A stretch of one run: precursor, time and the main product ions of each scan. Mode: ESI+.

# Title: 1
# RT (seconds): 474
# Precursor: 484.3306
mass | abundance
90.0593 | 6
91.0725 | 5
95.0826 | 8
97.0998 | 7
99.1129 | 6
117.0899 | 5
124.0799 | 9
127.0368 | 5
128.1175 | 7
133.0853 | 10
138.1324 | 5
151.1467 | 4
159.1388 | 6
177.0701 | 7
177.0992 | 4
207.2059 | 5
227.1974 | 10
230.0340 | 4
236.1197 | 8
243.1555 | 7
249.2553 | 5
304.2785 | 6
311.2228 | 5
311.2568 | 5
311.2911 | 100
312.2991 | 36
313.2976 | 15
332.1663 | 5
359.2156 | 7
377.2233 | 6
421.2546 | 5
439.1959 | 4
441.3055 | 4
482.3451 | 6
482.3772 | 6
484.3373 | 4
$$$$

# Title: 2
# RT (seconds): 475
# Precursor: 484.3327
mass | abundance
89.0567 | 3
94.0703 | 3
98.0995 | 3
107.8955 | 3
109.1023 | 6
113.1284 | 4
125.1385 | 4
133.0832 | 7
138.1374 | 4
142.0587 | 3
169.1220 | 4
171.1376 | 3
177.1119 | 3
188.1069 | 3
201.1595 | 3
210.1192 | 4
217.1053 | 3
221.1873 | 4
232.1336 | 4
267.2304 | 5
267.2788 | 6
273.2165 | 3
303.3054 | 4
311.1446 | 4
311.2946 | 100
312.2566 | 3
312.2975 | 18
313.3187 | 4
347.1621 | 3
392.3490 | 3
421.2362 | 5
424.3836 | 4
443.3573 | 3
481.2586 | 6
481.3621 | 4
482.3336 | 5
$$$$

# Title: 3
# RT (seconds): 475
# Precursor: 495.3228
mass | abundance
80.0535 | 3
82.9031 | 2
85.0994 | 3
87.0406 | 3
89.0579 | 15
99.0796 | 2
124.0799 | 2
131.0650 | 3
133.0846 | 17
134.0896 | 2
135.0957 | 2
146.0916 | 2
149.9915 | 2
155.0993 | 4
177.1101 | 14
221.1389 | 2
227.1991 | 3
243.1487 | 2
249.2636 | 2
267.2715 | 3
268.2721 | 2
283.1825 | 2
309.1886 | 3
311.2946 | 97
312.2951 | 22
313.2964 | 3
377.2084 | 2
493.3458 | 4
495.3229 | 100
$$$$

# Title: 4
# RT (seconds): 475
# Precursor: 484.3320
mass | abundance
80.0528 | 2
81.0301 | 2
83.0853 | 2
87.0446 | 3
89.0562 | 3
95.0797 | 3
96.0858 | 2
115.1129 | 2
123.1105 | 4
133.0876 | 5
134.0882 | 2
137.1268 | 2
166.0863 | 2
173.1501 | 2
177.1098 | 2
179.1023 | 3
184.2346 | 2
188.1011 | 6
208.0639 | 2
234.1359 | 2
267.2416 | 2
267.2726 | 2
289.1567 | 2
311.2939 | 100
312.2946 | 20
443.2650 | 2
470.7829 | 2
473.1449 | 2
481.2653 | 2
$$$$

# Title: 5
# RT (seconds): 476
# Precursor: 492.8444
mass | abundance
80.0552 | 2
81.0662 | 3
89.0585 | 13
95.0821 | 2
97.1008 | 7
111.1134 | 3
115.1427 | 2
133.0830 | 7
138.1327 | 2
143.1064 | 2
144.1071 | 2
148.1227 | 2
171.1374 | 4
175.1003 | 2
177.1108 | 15
188.0977 | 2
188.1199 | 2
210.1144 | 2
211.1161 | 2
240.2022 | 2
247.2001 | 2
297.2446 | 2
297.2682 | 3
301.1569 | 2
311.2951 | 100
312.2948 | 14
313.3087 | 3
329.1894 | 2
415.2003 | 2
433.2897 | 2
441.7524 | 2
481.5017 | 3
484.3256 | 3
484.8157 | 3
$$$$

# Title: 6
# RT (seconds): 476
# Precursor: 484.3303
mass | abundance
81.0722 | 3
87.0421 | 7
89.0585 | 9
95.0823 | 5
99.1148 | 3
109.0984 | 4
111.1192 | 4
117.0894 | 8
123.1152 | 5
133.0833 | 12
144.0760 | 3
166.0875 | 5
177.1062 | 4
178.1113 | 2
188.1086 | 6
210.1176 | 10
219.1366 | 3
227.1994 | 4
265.1651 | 3
267.2603 | 6
311.2939 | 100
312.2960 | 22
313.2919 | 5
377.2117 | 4
381.3329 | 3
405.3347 | 2
461.6590 | 2
464.4061 | 6
465.2606 | 3
472.2391 | 3
481.2581 | 4
481.3488 | 6
482.3438 | 7
$$$$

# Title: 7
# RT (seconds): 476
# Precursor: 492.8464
mass | abundance
80.0537 | 3
80.9420 | 3
87.0428 | 5
89.0570 | 10
95.0849 | 2
99.1153 | 3
109.0972 | 3
111.0699 | 2
113.0533 | 2
123.1169 | 2
126.1392 | 3
133.0843 | 18
134.0859 | 2
149.1271 | 2
173.1580 | 3
175.0923 | 2
177.1137 | 9
179.1497 | 2
197.2314 | 2
210.1156 | 2
239.1371 | 2
267.2676 | 5
283.2487 | 2
297.2760 | 4
311.2943 | 100
312.2935 | 16
313.2937 | 2
362.2217 | 3
374.7499 | 2
442.0495 | 2
465.9438 | 3
478.3204 | 2
482.2492 | 2
484.8354 | 2
$$$$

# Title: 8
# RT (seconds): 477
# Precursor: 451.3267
mass | abundance
85.1005 | 5
89.0576 | 21
95.0831 | 13
97.0973 | 3
98.1090 | 5
100.9849 | 5
109.0946 | 6
117.0921 | 4
123.1164 | 3
133.0835 | 32
171.1363 | 6
177.1098 | 15
178.1114 | 4
181.1816 | 3
183.1748 | 4
183.2091 | 3
198.8001 | 4
199.1245 | 4
221.1402 | 9
227.2000 | 10
228.1382 | 3
228.1997 | 3
240.1606 | 3
249.1583 | 4
249.2539 | 3
253.1081 | 3
267.2647 | 6
268.2750 | 4
285.2224 | 3
310.9800 | 3
311.2915 | 100
312.2730 | 5
312.2979 | 13
313.2944 | 5
361.2528 | 3
448.7733 | 4
$$$$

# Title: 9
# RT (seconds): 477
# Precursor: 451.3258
mass | abundance
80.0561 | 4
81.0661 | 6
82.0678 | 2
89.0577 | 34
95.0842 | 5
97.0974 | 5
98.9809 | 3
133.0853 | 26
135.1115 | 3
142.0870 | 3
146.0986 | 4
159.1010 | 2
165.0830 | 3
171.1381 | 7
177.1088 | 22
178.1120 | 2
183.1748 | 10
184.1680 | 3
199.9461 | 3
219.1222 | 3
221.1370 | 3
227.1970 | 7
228.2089 | 2
239.1449 | 2
239.1803 | 4
267.2285 | 3
268.2699 | 3
311.2463 | 4
311.2955 | 100
312.2999 | 21
313.3018 | 7
323.2538 | 3
371.2289 | 3
413.2089 | 2
447.4708 | 3
449.3209 | 2
$$$$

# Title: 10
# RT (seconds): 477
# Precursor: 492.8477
mass | abundance
87.0439 | 5
89.0582 | 26
90.0616 | 5
95.0857 | 5
115.1076 | 6
122.1035 | 4
133.0587 | 5
133.0841 | 30
139.1473 | 6
143.1008 | 6
144.0755 | 5
155.1021 | 8
177.1083 | 9
178.1119 | 5
188.1039 | 11
214.1600 | 6
221.1312 | 6
232.1249 | 6
242.1300 | 4
265.1603 | 4
267.2562 | 5
279.1801 | 6
283.2735 | 5
284.2695 | 10
311.2937 | 100
312.2908 | 9
315.2805 | 5
327.1975 | 6
353.2059 | 3
433.3316 | 4
443.3527 | 5
455.3862 | 5
484.8215 | 4
$$$$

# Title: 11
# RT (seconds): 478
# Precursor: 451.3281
mass | abundance
79.0560 | 5
89.0575 | 20
95.0848 | 3
98.9824 | 3
99.1150 | 3
100.1178 | 3
107.0501 | 3
123.1175 | 2
131.0690 | 8
133.0450 | 2
133.0852 | 30
145.0947 | 3
171.1374 | 9
175.1139 | 3
177.1101 | 21
183.1746 | 5
185.1841 | 2
227.2025 | 6
233.0074 | 2
239.1280 | 4
267.2660 | 4
268.2716 | 2
307.1773 | 4
311.2920 | 100
312.2916 | 9
313.3028 | 6
318.1964 | 4
360.3199 | 3
406.3074 | 3
448.7768 | 3
$$$$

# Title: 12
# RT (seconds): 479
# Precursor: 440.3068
mass | abundance
83.0828 | 33
85.0255 | 56
86.0943 | 50
109.0996 | 59
111.1144 | 100
137.1352 | 38
155.1033 | 38
171.1284 | 52
175.1424 | 39
200.1464 | 56
204.1368 | 26
249.2592 | 44
267.2656 | 24
283.1743 | 36
296.2419 | 27
299.0711 | 29
309.2473 | 24
311.2925 | 58
312.2693 | 32
338.3500 | 61
350.3482 | 45
352.9927 | 36
354.3369 | 41
377.2654 | 48
383.3100 | 32
400.3570 | 48
401.3313 | 36
414.3610 | 58
420.3843 | 27
436.1530 | 33
438.3275 | 30
438.4643 | 35
438.5086 | 83
440.3056 | 45
$$$$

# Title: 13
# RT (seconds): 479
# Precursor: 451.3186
mass | abundance
87.0422 | 14
89.0582 | 41
91.0719 | 7
96.0869 | 10
98.9849 | 10
123.1142 | 15
131.0726 | 11
133.0819 | 64
151.1457 | 14
172.0835 | 8
172.1359 | 6
177.1130 | 18
183.1560 | 7
191.0864 | 6
217.1888 | 9
221.1313 | 8
227.2025 | 10
256.1478 | 6
264.1470 | 8
267.2663 | 6
311.2129 | 7
311.2926 | 100
312.3038 | 20
351.7289 | 12
379.3334 | 7
385.2470 | 9
393.3554 | 7
417.2989 | 5
417.3646 | 7
433.2320 | 7
435.3213 | 7
449.3409 | 8
$$$$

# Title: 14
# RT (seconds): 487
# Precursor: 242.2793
mass | abundance
85.1002 | 100
205.1150 | 28
205.1552 | 30
$$$$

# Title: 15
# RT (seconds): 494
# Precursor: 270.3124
mass | abundance
85.0985 | 100
109.0968 | 70
213.1391 | 57
$$$$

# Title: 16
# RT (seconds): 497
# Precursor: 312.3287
mass | abundance
85.1032 | 5
121.0994 | 5
131.0879 | 8
145.1130 | 6
147.1169 | 4
157.0938 | 2
226.2474 | 4
270.2810 | 3
283.2399 | 3
288.2871 | 4
294.2825 | 3
307.8364 | 3
310.3147 | 5
312.3258 | 100
$$$$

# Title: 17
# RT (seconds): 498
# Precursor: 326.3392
mass | abundance
98.0439 | 6
113.0963 | 11
126.0492 | 13
149.1292 | 12
173.0831 | 9
183.1730 | 10
185.1509 | 11
209.1491 | 8
227.1843 | 6
265.1451 | 15
266.0640 | 5
283.1554 | 14
284.2856 | 7
284.3119 | 10
285.2745 | 6
317.3948 | 8
324.3260 | 29
326.3432 | 100
$$$$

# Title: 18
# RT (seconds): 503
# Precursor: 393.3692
mass | abundance
81.0737 | 13
109.1003 | 100
145.0981 | 6
147.1097 | 6
149.0207 | 48
149.9852 | 10
153.1601 | 8
187.1140 | 10
227.2035 | 11
229.2060 | 9
236.2375 | 9
267.2645 | 9
338.2574 | 11
341.3174 | 6
351.2764 | 17
365.8333 | 9
391.3109 | 18
$$$$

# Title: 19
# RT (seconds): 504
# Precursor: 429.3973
mass | abundance
83.0829 | 3
95.0839 | 6
105.0422 | 3
105.0672 | 2
107.0841 | 3
109.0981 | 100
110.1038 | 5
116.0677 | 2
127.1107 | 11
137.1388 | 3
147.1205 | 3
159.1134 | 2
165.0651 | 3
165.0929 | 8
166.0980 | 3
174.0697 | 2
197.0160 | 5
215.1362 | 3
226.2206 | 3
267.2609 | 2
283.2379 | 3
313.3000 | 2
372.3614 | 3
385.7440 | 3
393.3736 | 18
394.3268 | 2
395.2560 | 2
409.3533 | 2
411.3774 | 8
427.2057 | 2
427.2565 | 2
427.3090 | 9
427.3513 | 3
$$$$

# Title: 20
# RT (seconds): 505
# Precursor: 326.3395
mass | abundance
83.0872 | 5
84.0786 | 6
95.0145 | 6
95.0884 | 6
103.0771 | 7
121.1035 | 5
128.1080 | 6
186.2168 | 4
216.1946 | 7
233.0906 | 4
249.2129 | 4
267.2675 | 4
271.3188 | 4
282.3082 | 6
283.9619 | 3
284.2910 | 100
285.3016 | 17
286.3130 | 4
297.9281 | 3
310.2293 | 4
311.3131 | 3
311.6725 | 5
324.3208 | 4
$$$$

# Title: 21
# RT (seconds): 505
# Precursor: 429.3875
mass | abundance
85.0266 | 4
109.0987 | 100
110.1032 | 11
111.1006 | 5
111.1149 | 5
127.1103 | 24
127.1569 | 5
135.1175 | 5
137.0918 | 7
139.0754 | 5
147.1074 | 4
165.0894 | 21
177.1227 | 5
179.0012 | 4
187.0605 | 6
191.1050 | 9
205.1218 | 5
207.1350 | 6
231.1321 | 5
235.1361 | 5
249.2487 | 4
265.0751 | 5
267.2791 | 4
268.2597 | 4
283.2508 | 5
315.2184 | 5
382.0923 | 5
393.3667 | 16
394.3803 | 17
409.2963 | 4
412.3839 | 10
413.3346 | 7
427.0619 | 5
427.2505 | 4
427.2971 | 8
427.3616 | 11
$$$$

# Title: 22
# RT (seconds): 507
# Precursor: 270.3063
mass | abundance
269.1718 | 6
270.2781 | 100
270.3141 | 88
$$$$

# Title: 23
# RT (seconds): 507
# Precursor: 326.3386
mass | abundance
84.0843 | 2
85.0633 | 2
115.0708 | 2
159.1118 | 1
177.1556 | 2
228.2284 | 3
266.2869 | 3
271.2486 | 2
278.2403 | 2
282.2841 | 2
283.3081 | 1
284.2943 | 100
285.2947 | 25
285.3354 | 3
285.8921 | 2
286.2999 | 4
287.2293 | 1
291.2191 | 2
308.1644 | 1
309.2379 | 3
310.3337 | 1
322.7841 | 2
324.3182 | 4
326.3411 | 37
$$$$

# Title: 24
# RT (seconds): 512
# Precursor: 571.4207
mass | abundance
81.0304 | 12
99.0800 | 5
105.0426 | 4
115.1106 | 22
119.0852 | 8
135.1189 | 7
145.0995 | 11
146.1067 | 7
149.0881 | 5
149.1339 | 6
159.1105 | 5
173.1275 | 6
173.1546 | 19
175.1297 | 4
185.1085 | 4
185.1333 | 18
197.1261 | 5
200.1516 | 4
214.1584 | 7
221.1320 | 7
231.1901 | 7
239.1310 | 4
239.1755 | 5
243.1717 | 9
275.1135 | 8
277.2148 | 5
295.2113 | 4
297.2217 | 4
357.2405 | 5
429.2281 | 4
476.3633 | 6
477.3688 | 5
568.4231 | 41
569.3458 | 8
569.4057 | 100
571.4132 | 16
$$$$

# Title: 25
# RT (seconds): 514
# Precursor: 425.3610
mass | abundance
85.1003 | 1
87.0418 | 5
121.9641 | 1
137.0612 | 1
147.1075 | 2
149.0443 | 1
161.0934 | 1
164.1139 | 1
165.0920 | 5
175.1333 | 1
207.1333 | 2
219.2090 | 1
261.2607 | 2
275.2704 | 2
301.2077 | 1
313.2004 | 2
368.3607 | 2
379.3359 | 1
399.2266 | 1
407.3246 | 2
408.4062 | 2
409.3546 | 2
423.1200 | 2
423.3344 | 4
423.3874 | 1
425.3586 | 100
$$$$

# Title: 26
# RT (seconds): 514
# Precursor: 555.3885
mass | abundance
85.1019 | 3
87.0425 | 3
107.0879 | 3
135.1160 | 3
145.0984 | 4
147.1151 | 3
149.1282 | 3
171.1149 | 4
177.1133 | 3
187.1462 | 6
198.1356 | 2
201.1599 | 4
207.1220 | 3
214.1640 | 4
228.2007 | 2
253.1989 | 3
262.1444 | 3
271.1970 | 3
283.2868 | 5
299.2287 | 4
313.2979 | 7
321.3148 | 4
338.2534 | 3
371.2331 | 3
377.3051 | 3
407.2491 | 4
408.2888 | 3
535.4583 | 7
539.3787 | 3
548.5410 | 2
551.5269 | 3
552.4305 | 5
552.4716 | 3
553.3936 | 4
553.4839 | 3
555.3870 | 100
$$$$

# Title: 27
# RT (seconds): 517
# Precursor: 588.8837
mass | abundance
108.0842 | 15
117.0883 | 11
121.0833 | 7
124.0078 | 8
157.0966 | 11
159.1062 | 8
165.0922 | 10
171.1104 | 16
174.1321 | 8
177.0856 | 8
177.1164 | 10
179.1792 | 7
218.1522 | 7
227.1391 | 7
227.2012 | 100
228.2044 | 29
285.2857 | 11
301.2082 | 10
303.1932 | 8
310.2827 | 10
311.2973 | 15
346.3630 | 11
347.3465 | 10
350.2489 | 8
366.2697 | 20
368.2791 | 9
443.2571 | 10
523.4427 | 10
545.3067 | 9
559.4497 | 8
572.4558 | 8
585.4343 | 11
585.9114 | 15
586.4173 | 15
586.9245 | 8
588.8871 | 100
$$$$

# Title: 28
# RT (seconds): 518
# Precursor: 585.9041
mass | abundance
81.0684 | 11
87.0434 | 33
95.0864 | 16
101.0953 | 15
107.0832 | 19
147.0396 | 8
149.1294 | 10
157.1202 | 8
165.0889 | 15
175.1342 | 9
177.0387 | 10
183.1803 | 9
199.1671 | 9
227.2000 | 100
228.2041 | 21
255.2292 | 18
275.2668 | 8
299.1870 | 8
329.1999 | 8
345.3528 | 27
345.7025 | 13
387.2204 | 9
420.3422 | 8
430.3940 | 8
465.4065 | 10
510.4363 | 8
525.2853 | 8
526.4221 | 18
566.8694 | 8
583.4363 | 16
583.4772 | 9
585.9090 | 49
$$$$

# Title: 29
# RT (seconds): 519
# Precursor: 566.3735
mass | abundance
77.0610 | 5
85.0994 | 5
89.0556 | 6
102.0629 | 6
109.0846 | 6
117.0854 | 5
121.0995 | 6
129.0888 | 5
132.0905 | 4
156.0907 | 6
162.9048 | 5
182.1120 | 4
185.0159 | 5
227.1991 | 100
228.1996 | 14
255.2317 | 20
282.2809 | 28
283.2549 | 7
284.2898 | 6
307.2540 | 5
309.2626 | 8
309.3303 | 8
310.3108 | 37
311.3012 | 10
312.3066 | 5
327.3341 | 5
369.2320 | 5
395.3810 | 6
417.3060 | 6
522.0526 | 4
542.3640 | 4
563.3234 | 4
563.8934 | 13
564.4838 | 8
566.3717 | 90
$$$$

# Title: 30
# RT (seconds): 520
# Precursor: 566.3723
mass | abundance
85.0987 | 5
97.0624 | 12
117.0557 | 6
137.1315 | 7
153.1646 | 7
157.0769 | 6
177.1140 | 6
189.0197 | 6
191.1451 | 6
214.1505 | 7
227.2018 | 100
228.1971 | 13
244.1687 | 5
247.2016 | 5
255.1784 | 6
272.0767 | 10
280.1730 | 6
282.2743 | 21
283.2630 | 6
310.3129 | 26
311.3111 | 17
312.3138 | 6
346.3289 | 8
347.6971 | 6
349.2591 | 6
403.2224 | 6
404.2507 | 6
434.3018 | 8
447.3835 | 6
451.3312 | 7
487.4679 | 6
505.3464 | 5
547.5164 | 6
561.6417 | 5
566.3721 | 93
$$$$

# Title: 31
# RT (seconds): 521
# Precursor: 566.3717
mass | abundance
81.0700 | 8
85.0984 | 6
89.0576 | 10
107.0667 | 5
125.0989 | 9
133.0810 | 5
161.1308 | 6
166.0972 | 6
177.1111 | 11
185.1280 | 5
223.1444 | 5
227.2004 | 100
228.2028 | 11
237.1783 | 5
275.2021 | 5
281.2220 | 5
282.2733 | 12
283.2577 | 9
284.1825 | 7
301.6967 | 7
310.3129 | 30
311.3112 | 19
313.1591 | 6
315.1726 | 5
327.3381 | 8
332.2933 | 6
511.4580 | 7
530.3380 | 5
549.4498 | 5
551.4899 | 6
563.3362 | 5
563.3868 | 11
564.4048 | 15
566.3742 | 100
$$$$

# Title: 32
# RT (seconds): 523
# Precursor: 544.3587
mass | abundance
85.0997 | 4
116.0692 | 18
118.0899 | 5
131.0721 | 5
133.0830 | 6
142.0269 | 4
158.0637 | 4
165.0914 | 19
166.0970 | 3
171.1421 | 4
175.1358 | 4
176.1352 | 4
177.0884 | 5
183.1673 | 4
189.0667 | 3
191.1034 | 3
195.1148 | 5
199.1636 | 5
212.0702 | 4
213.0239 | 4
227.1993 | 21
276.1185 | 4
283.2634 | 7
302.7108 | 4
320.6848 | 4
345.2107 | 4
381.2454 | 4
397.2411 | 4
425.1093 | 4
527.3805 | 6
533.8666 | 4
542.3691 | 3
544.3585 | 100
$$$$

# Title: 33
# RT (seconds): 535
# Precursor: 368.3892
mass | abundance
83.0851 | 8
101.0587 | 6
143.0775 | 5
144.1047 | 7
163.1105 | 6
164.1543 | 6
171.1123 | 6
200.1994 | 6
216.8772 | 4
251.2371 | 6
256.2707 | 4
257.2664 | 7
268.2609 | 4
310.3466 | 4
313.3213 | 4
327.1970 | 3
332.3374 | 5
355.0703 | 4
366.3724 | 7
368.3911 | 100
$$$$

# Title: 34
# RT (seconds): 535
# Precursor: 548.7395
mass | abundance
77.0554 | 6
101.0649 | 7
104.9912 | 6
108.0869 | 8
117.0694 | 10
117.0909 | 100
134.0940 | 7
137.0992 | 17
143.1030 | 10
145.1019 | 7
146.1114 | 41
165.0510 | 8
165.0867 | 26
166.0747 | 7
173.1094 | 7
175.1303 | 41
176.1309 | 7
193.1403 | 7
214.1550 | 11
232.1398 | 6
233.1733 | 24
240.0692 | 7
241.1995 | 10
253.0827 | 7
255.2234 | 7
289.1719 | 8
292.2193 | 8
298.3567 | 6
350.2607 | 9
357.1813 | 7
407.2793 | 7
408.3045 | 7
447.2518 | 14
515.4506 | 9
526.3046 | 7
545.3792 | 14
$$$$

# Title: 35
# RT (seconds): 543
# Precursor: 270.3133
mass | abundance
85.0996 | 13
93.0700 | 6
150.0711 | 5
156.0802 | 5
203.1019 | 5
229.1188 | 5
270.3115 | 100
$$$$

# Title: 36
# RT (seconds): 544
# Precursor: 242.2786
mass | abundance
85.0986 | 100
95.0837 | 20
157.1181 | 19
231.0333 | 16
$$$$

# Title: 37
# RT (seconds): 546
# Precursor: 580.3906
mass | abundance
81.0320 | 11
85.0292 | 12
99.0802 | 8
115.0738 | 9
127.0988 | 8
151.1463 | 8
157.1248 | 18
165.1622 | 9
171.1730 | 10
175.1301 | 20
183.1710 | 8
191.1790 | 9
228.1058 | 10
255.2221 | 13
255.2441 | 8
280.2178 | 12
282.2772 | 21
288.0629 | 8
291.1694 | 8
297.2837 | 9
299.3033 | 9
307.3111 | 9
313.3161 | 13
324.2997 | 11
327.3456 | 8
513.3669 | 8
564.4044 | 8
575.5013 | 10
577.3962 | 15
578.4991 | 9
580.3892 | 100
$$$$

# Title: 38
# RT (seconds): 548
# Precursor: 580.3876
mass | abundance
81.0670 | 10
87.0422 | 11
115.0714 | 10
117.0915 | 26
163.1481 | 10
175.1298 | 11
186.1235 | 23
190.1513 | 8
199.1644 | 7
215.1389 | 20
227.1932 | 9
233.1714 | 10
244.1599 | 12
247.1544 | 18
255.2326 | 7
273.1941 | 13
282.2223 | 8
283.2767 | 7
283.8860 | 8
295.2162 | 10
302.2122 | 19
329.1961 | 7
349.7572 | 8
351.2243 | 8
379.7227 | 7
389.2537 | 18
501.4570 | 8
525.3826 | 7
545.5590 | 10
564.5445 | 8
573.4373 | 8
577.4388 | 10
577.9405 | 8
578.4232 | 7
580.3911 | 100
$$$$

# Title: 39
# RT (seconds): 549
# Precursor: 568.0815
mass | abundance
87.0427 | 1
99.0767 | 2
115.0734 | 3
117.0905 | 6
118.0894 | 3
146.1084 | 2
165.0872 | 3
173.1088 | 1
175.1326 | 9
197.1290 | 1
221.8012 | 1
227.1817 | 1
231.1585 | 1
233.1703 | 2
281.2900 | 14
281.8548 | 1
282.2781 | 100
283.2812 | 28
291.2046 | 1
299.3061 | 23
300.3120 | 5
309.3256 | 18
310.3079 | 95
311.3148 | 18
312.3152 | 4
327.3335 | 19
328.3362 | 5
334.2718 | 1
371.2278 | 2
465.3653 | 1
507.2782 | 1
565.3256 | 2
565.4985 | 4
565.5669 | 93
566.4467 | 2
566.5714 | 39
$$$$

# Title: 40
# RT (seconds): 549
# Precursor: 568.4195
mass | abundance
108.0803 | 2
117.0883 | 8
118.0946 | 2
139.1484 | 2
141.0638 | 2
149.1286 | 2
154.0825 | 2
175.1306 | 3
176.1364 | 2
201.1305 | 2
205.1665 | 2
227.1933 | 2
233.1767 | 4
281.2642 | 2
281.2950 | 9
282.0534 | 2
282.2784 | 100
283.2822 | 35
284.2846 | 3
291.1910 | 2
291.2190 | 2
299.2659 | 4
299.3055 | 21
300.3045 | 4
309.3260 | 12
310.3099 | 98
311.3093 | 23
312.3203 | 2
327.3338 | 17
328.3458 | 3
349.2515 | 2
550.5063 | 2
565.4233 | 3
565.5666 | 98
566.4857 | 2
566.5695 | 47
$$$$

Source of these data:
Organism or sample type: Homo sapiens
Instrument: maXis impact HD
Method: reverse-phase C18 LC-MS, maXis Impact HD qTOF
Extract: 90% ethanol-water
Material: stool (fecal swab)
Project: American Gut Phase 1 - Metabolomics
Repository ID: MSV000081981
